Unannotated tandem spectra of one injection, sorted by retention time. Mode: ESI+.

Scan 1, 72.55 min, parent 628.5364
# MAJOR [over 30%]
611.557 610.616
# MODERATE [5 to 30%]
377.294 570.757 543.020 587.164 579.683 609.942 453.083 501.349 569.641 495.549 395.015 593.581

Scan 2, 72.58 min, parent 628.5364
# MAJOR [over 30%]
611.574 610.633 377.312
# MODERATE [5 to 30%]
579.753 587.089 543.146 568.572 355.387 383.320 551.592 395.440 569.537 586.387 542.117

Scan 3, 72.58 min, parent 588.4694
# MAJOR [over 30%]
251.180 128.108 249.048 95.086 406.347 142.124 395.832 449.451 252.795 482.469 376.722
# MODERATE [5 to 30%]
200.172 177.070

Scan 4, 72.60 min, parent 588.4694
# MAJOR [over 30%]
570.552 571.581 142.168
# MODERATE [5 to 30%]
569.686 552.606 553.652 528.481 537.641 539.694 543.682 128.138 510.529 518.555 346.314

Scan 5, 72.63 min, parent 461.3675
# MAJOR [over 30%]
289.142 303.066 141.091 99.096 321.206 307.200
# MODERATE [5 to 30%]
85.062 148.944 443.443 208.962 113.076
# MINOR [up to 5%]
444.425 167.055 403.329

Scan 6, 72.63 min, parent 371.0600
# MAJOR [over 30%]
195.038
# MODERATE [5 to 30%]
329.011 116.969 311.000 268.953 371.058
# MINOR [up to 5%]
353.048 159.017 118.985

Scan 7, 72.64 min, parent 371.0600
# MAJOR [over 30%]
329.024
# MODERATE [5 to 30%]
355.083 195.049 353.084 294.977 310.985 259.185
# MINOR [up to 5%]
129.035 147.047 203.074 268.966 241.187 286.938

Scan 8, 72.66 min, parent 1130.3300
# MAJOR [over 30%]
355.089 429.098 356.143 431.167 341.131 430.204 877.589 357.205
# MODERATE [5 to 30%]
281.077 503.131 267.107 1112.284 504.074 1113.292

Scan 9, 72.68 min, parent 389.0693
# MAJOR [over 30%]
95.087 109.103 122.098 318.961 125.050 109.145 123.081 210.917 132.861 130.833 112.050

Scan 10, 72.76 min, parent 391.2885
# MAJOR [over 30%]
279.174 148.985
# MODERATE [5 to 30%]
167.062 113.140 261.087 373.315 374.274 195.171
# MINOR [up to 5%]
289.208 141.166 247.146 233.134 250.959 331.166

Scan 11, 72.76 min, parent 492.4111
# MAJOR [over 30%]
352.872 245.730 206.859 274.041 353.178 276.334

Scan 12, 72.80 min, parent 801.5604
# MAJOR [over 30%]
219.139 784.008
# MODERATE [5 to 30%]
784.739 549.475 783.069 548.427 203.184 547.533 728.623 782.232
# MINOR [up to 5%]
741.706 728.001 565.531 766.052

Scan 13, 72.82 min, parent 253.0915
# MAJOR [over 30%]
192.956 235.242 211.032 195.133
# MODERATE [5 to 30%]
197.140 207.225 175.032 221.225 177.082 151.107 169.154 138.989 133.117
# MINOR [up to 5%]
225.184

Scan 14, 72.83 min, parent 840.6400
# MAJOR [over 30%]
775.551
# MODERATE [5 to 30%]
523.265 763.517 522.266 551.295 270.977 774.552 301.026 298.015
# MINOR [up to 5%]
268.981 299.031 521.269 297.013 299.006

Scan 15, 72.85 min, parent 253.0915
# MAJOR [over 30%]
235.126 193.063 210.999 195.050
# MODERATE [5 to 30%]
217.184 177.069 225.053 209.110 236.213 197.200 207.135 147.127 221.162 169.013

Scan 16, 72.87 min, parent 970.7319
# MAJOR [over 30%]
953.063
# MODERATE [5 to 30%]
935.147 953.989 935.878 928.471 759.516 910.512 812.922 908.244 490.517 765.884 932.730 765.052 418.190

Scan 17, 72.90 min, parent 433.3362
# MAJOR [over 30%]
149.025 98.985
# MODERATE [5 to 30%]
210.952 208.955
# MINOR [up to 5%]
420.959 404.797 210.128 268.877 208.131

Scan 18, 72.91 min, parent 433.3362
# MAJOR [over 30%]
289.087 275.149 141.066 127.070 85.096 321.010 293.166
# MODERATE [5 to 30%]
307.220 322.888 149.062 415.447 416.377 210.966 274.250

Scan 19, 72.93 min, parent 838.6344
# MAJOR [over 30%]
773.550 521.265
# MODERATE [5 to 30%]
761.513 268.981 299.029 297.013 549.298
# MINOR [up to 5%]
509.230 256.945 527.240 779.525 286.992 309.012 274.955

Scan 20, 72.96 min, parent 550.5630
# MAJOR [over 30%]
95.087 109.102 97.102 121.102 123.118 208.017 456.024 124.122 112.150 219.185 363.709 308.350

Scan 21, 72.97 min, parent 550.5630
# MAJOR [over 30%]
550.559 533.553
# MODERATE [5 to 30%]
532.601
# MINOR [up to 5%]
313.244 350.264 314.244 270.269 237.188 490.309 256.258 514.685 238.144 492.714 541.472

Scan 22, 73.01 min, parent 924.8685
# MAJOR [over 30%]
924.855 907.028
# MODERATE [5 to 30%]
836.924 672.507 714.359
# MINOR [up to 5%]
671.386 907.961 577.509 626.696 894.576 651.808 923.167 428.483 642.686

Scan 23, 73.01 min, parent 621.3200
# MAJOR [over 30%]
621.317
# MODERATE [5 to 30%]
509.190 335.180 271.208 279.117 427.068 433.158 565.254 215.145 453.128
# MINOR [up to 5%]
223.054 243.177 213.166 159.082

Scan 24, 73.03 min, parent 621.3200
# MAJOR [over 30%]
565.252 509.159
# MODERATE [5 to 30%]
335.177 271.171 433.205 427.089 241.146 603.710
# MINOR [up to 5%]
453.166 279.143 215.078 602.822

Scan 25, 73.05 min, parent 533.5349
# MAJOR [over 30%]
515.566 255.210 237.199
# MODERATE [5 to 30%]
219.197 533.530 227.170 235.196 263.248 497.707 209.161 516.520 283.330 281.270 217.181

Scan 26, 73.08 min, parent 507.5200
# MAJOR [over 30%]
255.153 237.196 219.188
# MODERATE [5 to 30%]
227.128 209.130 489.395 283.231 191.164 171.103
# MINOR [up to 5%]
241.137 149.067 255.791 135.074 163.072

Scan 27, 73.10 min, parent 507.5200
# MAJOR [over 30%]
255.230 237.236
# MODERATE [5 to 30%]
219.214 227.213 209.207 489.598 241.206 191.166 283.245 149.101
# MINOR [up to 5%]
135.144 462.448 265.247 163.133

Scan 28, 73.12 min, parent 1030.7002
# MAJOR [over 30%]
935.694 995.764 965.701 1013.598
# MODERATE [5 to 30%]
851.648 863.597 953.655 1012.294 995.004 1000.975 881.853 821.507
# MINOR [up to 5%]
833.656 936.642

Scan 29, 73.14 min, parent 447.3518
# MAJOR [over 30%]
289.143 141.087 307.133
# MODERATE [5 to 30%]
99.087 148.992
# MINOR [up to 5%]
287.144

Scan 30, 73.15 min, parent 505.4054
# MAJOR [over 30%]
487.542 488.446
# MODERATE [5 to 30%]
253.112 255.158 486.775 227.252 496.667 281.319 478.413 295.154 303.209 268.935 267.126 219.187

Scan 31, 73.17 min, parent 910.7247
# MAJOR [over 30%]
892.901 847.784 657.344 831.635 865.301 863.753 658.481
# MODERATE [5 to 30%]
850.942 701.174 893.711 833.544 874.847 773.930 817.606

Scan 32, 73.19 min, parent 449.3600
# MAJOR [over 30%]
291.170 290.152 141.083 142.123 309.165 289.174 85.114 431.391 308.204
# MODERATE [5 to 30%]
99.107 86.116 100.133 307.337 149.075

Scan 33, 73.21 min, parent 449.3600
# MAJOR [over 30%]
290.161 291.160 141.054 142.083 309.250 289.052 431.339 308.167 85.084
# MODERATE [5 to 30%]
143.118 307.188 150.059 432.251 149.034

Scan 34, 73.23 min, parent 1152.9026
# MAJOR [over 30%]
1087.883 1117.972 985.868 1057.823
# MODERATE [5 to 30%]
1135.961 1003.760 1075.525 1117.353 1135.182 1100.040 577.281 1134.355 1118.936
# MINOR [up to 5%]
1090.278

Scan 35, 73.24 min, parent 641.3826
# MAJOR [over 30%]
283.267 195.037 591.599 123.118
# MODERATE [5 to 30%]
471.410 624.459 622.633 205.779 573.188 225.284 286.733 142.006 155.906 97.102

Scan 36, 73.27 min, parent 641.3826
# MAJOR [over 30%]
623.599 195.068 624.583
# MODERATE [5 to 30%]
622.663 389.277 452.512 255.299 435.740 613.631 424.509 227.194 451.488 591.772 583.534

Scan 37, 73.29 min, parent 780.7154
# MAJOR [over 30%]
509.505 535.492 521.475 523.496
# MODERATE [5 to 30%]
537.517 507.469 745.654 495.472 549.614 763.788 481.439 563.543 762.801
# MINOR [up to 5%]
493.489

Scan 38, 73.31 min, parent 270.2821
# MAJOR [over 30%]
158.143 252.240
# MODERATE [5 to 30%]
253.122 210.041 228.151 234.275 224.168
# MINOR [up to 5%]
137.078 141.171 213.229 212.252 140.125 238.197 243.284

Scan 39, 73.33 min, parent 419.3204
# MAJOR [over 30%]
275.149 127.139 401.385
# MODERATE [5 to 30%]
293.232 149.000 289.212 141.131 261.008 167.029 402.461 307.238 383.419 279.181 361.309

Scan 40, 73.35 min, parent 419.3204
# MAJOR [over 30%]
275.135 127.075
# MODERATE [5 to 30%]
149.019 401.441 293.231 261.090 289.276 141.128 167.041 307.295 359.221 113.130 383.434
# MINOR [up to 5%]
273.835

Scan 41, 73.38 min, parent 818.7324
# MAJOR [over 30%]
547.536 521.524
# MODERATE [5 to 30%]
575.621 801.891 800.998 519.622 561.655
# MINOR [up to 5%]
549.509 573.661 533.598 523.586 545.577 565.442 566.343

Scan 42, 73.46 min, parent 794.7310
# MAJOR [over 30%]
523.482 549.502 521.497 535.476
# MODERATE [5 to 30%]
495.464 537.496 509.527 551.589 563.511 577.532 507.477 777.713
# MINOR [up to 5%]
524.293 776.612

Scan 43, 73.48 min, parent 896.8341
# MAJOR [over 30%]
879.816 599.563
# MODERATE [5 to 30%]
896.837 597.626 879.139 601.620 861.890
# MINOR [up to 5%]
880.543 600.481

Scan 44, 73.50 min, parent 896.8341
# MAJOR [over 30%]
879.901 599.567
# MODERATE [5 to 30%]
879.154 597.595 861.795 601.652
# MINOR [up to 5%]
767.697 549.591 869.158 551.669 880.853

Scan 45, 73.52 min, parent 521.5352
# MAJOR [over 30%]
255.190 237.194 241.183 269.212 223.165
# MODERATE [5 to 30%]
219.153 251.291 227.231 503.476 285.221 504.404 205.151 233.150 209.146

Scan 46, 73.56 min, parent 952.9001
# MAJOR [over 30%]
845.635 905.701 875.728 935.110
# MODERATE [5 to 30%]
893.595 639.344 621.378 863.735 605.730 936.380 869.196 679.839 867.110 698.691

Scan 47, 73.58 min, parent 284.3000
# MAJOR [over 30%]
267.230 256.306 249.253 266.233
# MODERATE [5 to 30%]
224.246 170.147 142.142 222.986 240.109 172.084 225.172
# MINOR [up to 5%]
178.221 110.960 242.199

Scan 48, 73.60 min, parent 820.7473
# MAJOR [over 30%]
549.589
# MODERATE [5 to 30%]
521.536 547.572 575.549 535.557 563.593 803.815 577.627 523.527 561.590
# MINOR [up to 5%]
603.599 533.632

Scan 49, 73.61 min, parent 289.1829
# MAJOR [over 30%]
172.973 174.916
# MODERATE [5 to 30%]
106.088 116.910 162.975 98.985 229.037 125.001 224.968 121.030 144.942 190.983 271.206 271.169

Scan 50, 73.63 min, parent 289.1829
# MAJOR [over 30%]
271.244 229.040
# MODERATE [5 to 30%]
243.111 230.047 227.269 272.121 107.042 231.125 193.113 225.932 185.168 217.025 207.168 205.262

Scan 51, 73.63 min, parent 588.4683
# MAJOR [over 30%]
95.086 467.759 283.264 556.915 109.102 116.112 268.757 500.684 135.134 205.764 180.187 373.988 401.984 108.895

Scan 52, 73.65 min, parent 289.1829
# MAJOR [over 30%]
228.984 271.342
# MODERATE [5 to 30%]
272.286 230.174 245.137 107.126 253.223 219.187 261.234 243.294 213.149 225.118 106.132 254.213

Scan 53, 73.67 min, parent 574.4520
# MAJOR [over 30%]
556.537 557.537 128.112 447.508
# MODERATE [5 to 30%]
539.556 532.581 538.771 434.243 514.504 546.547 260.267 524.580 177.046 481.395

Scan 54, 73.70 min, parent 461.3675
# MAJOR [over 30%]
289.069 303.200 141.125 155.141 99.121 321.225 307.228
# MODERATE [5 to 30%]
85.097 443.479 149.033
# MINOR [up to 5%]
405.184 113.150 419.116 444.339

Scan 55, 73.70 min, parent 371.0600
# MAJOR [over 30%]
195.038
# MODERATE [5 to 30%]
329.011 116.969 311.000 268.953 371.058
# MINOR [up to 5%]
353.048 159.017 118.985 192.900

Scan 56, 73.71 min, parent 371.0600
# MAJOR [over 30%]
329.001
# MODERATE [5 to 30%]
355.029 194.973 353.077 259.166 294.973 310.915 128.971
# MINOR [up to 5%]
147.015 268.926 237.116 287.045 203.029

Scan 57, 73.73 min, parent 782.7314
# MAJOR [over 30%]
509.522 523.503 537.511
# MODERATE [5 to 30%]
551.520 495.482 565.591
# MINOR [up to 5%]
764.574 481.481 538.389

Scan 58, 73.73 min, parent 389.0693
# MAJOR [over 30%]
149.025 109.103 264.706 125.008 190.976 344.893

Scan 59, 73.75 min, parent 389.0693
# MAJOR [over 30%]
371.310 372.331
# MODERATE [5 to 30%]
347.206 329.266 331.383 356.382 195.137
# MINOR [up to 5%]
353.336 354.223 325.875 361.366 287.307 273.184 328.205

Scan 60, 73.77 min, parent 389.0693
# MAJOR [over 30%]
371.250 372.279
# MODERATE [5 to 30%]
343.414 329.323 277.260 303.199 279.111
# MINOR [up to 5%]
166.953 293.327 267.248 320.291 310.343 291.170 346.859

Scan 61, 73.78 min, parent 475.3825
# MAJOR [over 30%]
149.025 289.088 213.058
# MODERATE [5 to 30%]
123.118 97.102 297.008 206.789

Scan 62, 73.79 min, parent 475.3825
# MAJOR [over 30%]
457.390 289.188 307.199 169.161 303.216 335.390 155.180 458.339 317.307
# MODERATE [5 to 30%]
419.207 321.291 149.154 363.334 466.483

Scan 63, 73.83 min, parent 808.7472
# MAJOR [over 30%]
537.538 549.548 535.538
# MODERATE [5 to 30%]
563.554 509.511 523.597 521.495 551.583 577.589 791.834 565.558
# MINOR [up to 5%]
791.020

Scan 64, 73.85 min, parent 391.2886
# MAJOR [over 30%]
279.105 148.957
# MODERATE [5 to 30%]
373.274 166.991 113.127 261.181 233.058 71.080
# MINOR [up to 5%]
289.324 247.270 355.246 333.305 275.182 299.279

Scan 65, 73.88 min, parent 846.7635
# MAJOR [over 30%]
575.540 547.523
# MODERATE [5 to 30%]
549.503 829.686 573.591 561.588 603.524 594.320
# MINOR [up to 5%]
595.232 551.635 601.602 577.569 811.846 521.603

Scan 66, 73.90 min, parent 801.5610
# MAJOR [over 30%]
219.131 549.489 784.599 548.349 783.859
# MODERATE [5 to 30%]
782.930 545.604 559.595 560.430 203.152 765.846 728.039 297.185
# MINOR [up to 5%]
727.284

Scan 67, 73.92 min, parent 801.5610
# MAJOR [over 30%]
219.141 783.849
# MODERATE [5 to 30%]
549.415 784.686 548.453 559.615 203.140 545.456 531.536 782.591 728.423 741.714
# MINOR [up to 5%]
560.475 573.647

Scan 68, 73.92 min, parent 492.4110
# MAJOR [over 30%]
97.066 195.995 221.060 291.756 195.035 110.082 286.299 183.873 136.134 180.213 299.754 366.674 306.053 328.259

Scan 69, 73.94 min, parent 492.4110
# MAJOR [over 30%]
447.383
# MODERATE [5 to 30%]
474.414 475.451

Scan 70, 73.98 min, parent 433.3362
# MAJOR [over 30%]
149.025 98.985
# MODERATE [5 to 30%]
210.951
# MINOR [up to 5%]
208.955 381.098 278.824 194.126 297.093 415.427

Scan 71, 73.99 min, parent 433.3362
# MAJOR [over 30%]
275.138 289.122 141.103 127.076 85.120 293.148 307.233
# MODERATE [5 to 30%]
148.983 320.903 415.397 322.952 416.272 210.970
# MINOR [up to 5%]
273.291

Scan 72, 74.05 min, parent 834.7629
# MAJOR [over 30%]
563.529 535.518 549.530
# MODERATE [5 to 30%]
561.538 577.540 575.521 537.518 817.804 589.529 547.529
# MINOR [up to 5%]
591.588 564.447

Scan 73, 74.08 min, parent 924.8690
# MAJOR [over 30%]
907.861 906.898 625.744
# MODERATE [5 to 30%]
627.581 577.557 603.702 798.584 629.596 889.811 864.942 867.003 579.610 650.740 653.578

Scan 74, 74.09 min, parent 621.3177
# MAJOR [over 30%]
621.317 509.191 433.159
# MODERATE [5 to 30%]
271.209 279.117 335.181 453.128 223.054 215.145 427.068 377.096
# MINOR [up to 5%]
213.166 243.177 159.082

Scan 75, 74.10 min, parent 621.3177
# MAJOR [over 30%]
565.302 509.257
# MODERATE [5 to 30%]
335.166 271.228 433.211 241.169 427.113 279.130
# MINOR [up to 5%]
453.166 603.567 215.071 377.114

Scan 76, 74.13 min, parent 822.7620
# MAJOR [over 30%]
549.583 551.567 523.524 577.607 563.559
# MODERATE [5 to 30%]
537.578 535.539 805.900 565.600 550.616 521.514
# MINOR [up to 5%]
552.224 579.561 804.825

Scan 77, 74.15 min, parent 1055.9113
# MAJOR [over 30%]
805.629 845.636
# MODERATE [5 to 30%]
803.585 1039.016 804.599 553.219 861.751 1026.923 873.825 551.338 847.777 823.755 1039.859 787.694

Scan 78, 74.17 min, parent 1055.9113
# MAJOR [over 30%]
805.577 1039.009 803.698 804.636 845.645
# MODERATE [5 to 30%]
1039.915 997.886 1027.700 861.792 879.851 847.555 553.311 821.703 552.083

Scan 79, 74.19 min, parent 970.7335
# MAJOR [over 30%]
953.028
# MODERATE [5 to 30%]
935.141 954.164 910.902 912.954 686.731 718.782 909.076 603.556 408.259 684.132 308.360 451.554 387.200

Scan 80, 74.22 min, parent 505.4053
# MAJOR [over 30%]
487.365 488.350
# MODERATE [5 to 30%]
497.122 253.170 227.196 235.239 469.392 239.153 393.387 445.454 175.163 397.448 295.255 255.218

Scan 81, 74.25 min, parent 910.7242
# MAJOR [over 30%]
893.098 863.708 831.576 817.675 833.610 608.720 611.277 894.243 847.641
# MODERATE [5 to 30%]
892.320 883.230 657.741 628.751 826.989

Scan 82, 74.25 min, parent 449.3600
# MAJOR [over 30%]
149.025 150.028
# MODERATE [5 to 30%]
151.031 139.143 379.332 245.038 112.950 445.319 149.130

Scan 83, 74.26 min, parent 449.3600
# MAJOR [over 30%]
291.115 290.138 141.084 142.078 309.184 308.152
# MODERATE [5 to 30%]
289.194 431.367 99.073 143.077 100.113 307.176 150.983 430.726

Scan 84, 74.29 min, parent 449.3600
# MAJOR [over 30%]
290.165 291.203 141.142 142.099 289.071 308.262 85.094 309.157
# MODERATE [5 to 30%]
431.342 99.137 143.158 432.422 100.128 307.227

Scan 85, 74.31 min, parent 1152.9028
# MAJOR [over 30%]
1087.906 1117.932 985.837 1135.651 1057.849
# MODERATE [5 to 30%]
1003.834 1117.298 1134.506 1100.031 1075.826 1069.806 1090.084 1119.237
# MINOR [up to 5%]
577.289

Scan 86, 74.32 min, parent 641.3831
# MAJOR [over 30%]
283.266 195.040 387.190 494.497 636.376 240.120 230.940 604.426 526.798 102.094 182.879 100.854 100.111 566.121

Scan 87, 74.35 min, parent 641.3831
# MAJOR [over 30%]
623.577 195.038 622.616 624.612
# MODERATE [5 to 30%]
585.085 581.567 605.566 598.648 597.329 599.546 515.577 557.551 283.300 383.316

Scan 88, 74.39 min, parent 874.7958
# MAJOR [over 30%]
575.594 601.569 603.578 577.571 857.858
# MODERATE [5 to 30%]
839.835 549.641 589.637
# MINOR [up to 5%]
573.666 856.948 313.352

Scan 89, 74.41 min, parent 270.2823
# MAJOR [over 30%]
158.152 252.226
# MODERATE [5 to 30%]
253.256 210.205 234.285 228.281 212.254
# MINOR [up to 5%]
242.231 214.214 136.156 192.194 235.144 168.125 137.071

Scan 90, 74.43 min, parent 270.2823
# MAJOR [over 30%]
158.129 252.257
# MODERATE [5 to 30%]
253.228 210.090 228.196 234.231
# MINOR [up to 5%]
238.245 194.130 242.200 170.149 212.200 144.050 196.154 171.151

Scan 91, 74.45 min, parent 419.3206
# MAJOR [over 30%]
275.084 127.097 401.304
# MODERATE [5 to 30%]
148.949 289.218 293.133 261.025 113.094 141.074 307.200 402.213 167.034 273.996
# MINOR [up to 5%]
373.028

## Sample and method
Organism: Mus musculus
Instrument: LTQ Orbitrap Velos
Preparation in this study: Lipid extraction from about 2x10^5 dendritic cells; LC-MS in positive ion mode on an LTQ Orbitrap Velos.
Study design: Lipidomics of mouse dendritic cells infected with wild-type West Nile virus (NY strain), compared with mock-inoculated and untreated cells. Cells were sampled over a time course from 0 to 24 hours with two biological replicates per condition.
Time: 8 h
Treatment: West Nile virus wild type (WNV-NY)
Material: dendritic cells
Method: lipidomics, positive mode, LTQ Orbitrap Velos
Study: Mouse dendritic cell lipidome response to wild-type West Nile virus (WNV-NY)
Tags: omics, proteomics, West Nile virus
Repository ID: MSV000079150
